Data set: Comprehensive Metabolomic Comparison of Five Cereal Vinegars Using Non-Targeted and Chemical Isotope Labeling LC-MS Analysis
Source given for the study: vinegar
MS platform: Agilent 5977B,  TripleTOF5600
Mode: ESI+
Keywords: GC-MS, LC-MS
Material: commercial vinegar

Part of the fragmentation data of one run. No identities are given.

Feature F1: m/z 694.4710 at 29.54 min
	149.0824,"15"
	149.0922,"13"
	165.0910,"3"
	191.1448,"4"
	221.1309,"38"
	245.1853,"4"
	271.1525,"20"
	383.2783,"47"
	397.7555,"21"
	480.8532,"6"
	511.3624,"18"
	677.4084,"7"
	677.4311,"100"
	677.4574,"59"

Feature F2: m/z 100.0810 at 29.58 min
	53.0413,"5"
	55.0551,"29"
	55.0645,"16"
	55.9362,"32"
	57.9398,"100"
	59.9321,"52"
	71.9269,"18"
	77.0361,"44"
	79.0560,"28"
	80.0603,"13"
	83.9373,"13"

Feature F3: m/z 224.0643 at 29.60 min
	67.9376,"6"
	73.0451,"7"
	96.9371,"13"
	97.9478,"3"
	112.9311,"6"
	119.9983,"9"
	137.9669,"5"
	149.9614,"5"
	161.9543,"5"
	163.9696,"16"
	165.9802,"22"
	176.9759,"9"
	190.0311,"7"
	190.9988,"15"
	192.0012,"58"
	192.0122,"11"
	207.0273,"9"
	208.0324,"100"
	210.0203,"4"

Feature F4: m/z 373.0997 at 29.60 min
	73.0484,"19"
	75.0461,"14"
	135.0099,"4"
	180.9543,"19"
	193.0020,"7"
	209.0377,"12"
	224.9310,"2"
	224.9438,"14"
	249.9881,"8"
	250.9740,"28"
	252.9654,"61"
	266.9926,"12"
	267.0062,"39"
	268.0013,"29"
	268.9984,"100"
	281.0623,"15"
	282.0690,"5"
	283.0505,"44"
	357.0349,"12"
	357.0669,"20"
	357.0822,"23"

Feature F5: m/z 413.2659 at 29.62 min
	194.9270,"13"
	301.1401,"100"

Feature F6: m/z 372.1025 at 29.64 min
	73.0481,"36"
	133.0103,"7"
	147.0652,"8"
	148.0707,"7"
	178.9662,"5"
	207.0261,"7"
	223.9278,"9"
	248.9858,"13"
	249.9831,"8"
	249.9924,"15"
	250.9675,"36"
	251.9622,"51"
	265.0284,"6"
	266.0187,"32"
	267.0024,"76"
	267.9991,"100"
	282.0472,"12"
	282.0601,"8"
	355.1021,"13"
	355.1213,"6"
	356.0674,"61"
	372.1038,"7"

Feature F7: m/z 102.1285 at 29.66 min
	58.0679,"100"
	60.9919,"17"
	72.0782,"11"
	74.0952,"19"
	102.1249,"77"

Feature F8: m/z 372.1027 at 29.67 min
	73.0498,"16"
	74.0497,"6"
	102.0685,"4"
	129.0566,"7"
	148.0639,"7"
	149.0430,"5"
	178.9581,"5"
	192.0036,"8"
	222.9344,"10"
	223.9434,"4"
	249.9826,"25"
	250.9671,"17"
	251.9695,"21"
	251.9844,"4"
	266.0251,"15"
	266.9994,"60"
	267.9979,"100"
	268.9714,"5"
	281.0481,"6"
	282.0474,"21"
	327.0795,"8"
	356.0717,"76"

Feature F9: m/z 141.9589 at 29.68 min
	55.0587,"16"
	55.9381,"93"
	56.9449,"100"
	56.9672,"6"
	68.0534,"4"
	68.9374,"21"
	71.9327,"29"
	72.9387,"26"
	97.9672,"11"
	97.9748,"13"
	100.9285,"6"
	100.9358,"19"

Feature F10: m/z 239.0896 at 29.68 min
	56.9688,"52"
	91.0596,"5"
	156.8893,"100"

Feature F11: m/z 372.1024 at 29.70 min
	73.0488,"35"
	74.0490,"14"
	111.0449,"5"
	133.0086,"7"
	174.9877,"3"
	206.9912,"5"
	207.0287,"3"
	208.0335,"5"
	222.9361,"16"
	223.9369,"7"
	248.9777,"20"
	249.9778,"6"
	249.9949,"19"
	250.9677,"32"
	251.9668,"61"
	266.0156,"16"
	266.0328,"4"
	267.0024,"59"
	268.0006,"100"
	269.9807,"12"
	282.0532,"20"
	356.0676,"61"

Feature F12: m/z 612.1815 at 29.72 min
	73.0489,"17"
	221.0722,"10"
	221.0880,"21"
	223.0786,"10"
	266.9950,"25"
	267.0091,"24"
	267.0229,"4"
	268.9900,"15"
	269.0038,"9"
	281.0378,"7"
	281.0521,"39"
	283.0359,"7"
	283.0459,"15"
	328.9568,"16"
	355.0639,"38"
	355.0770,"13"
	356.0736,"29"
	357.0490,"17"
	357.0672,"100"
	612.1724,"22"
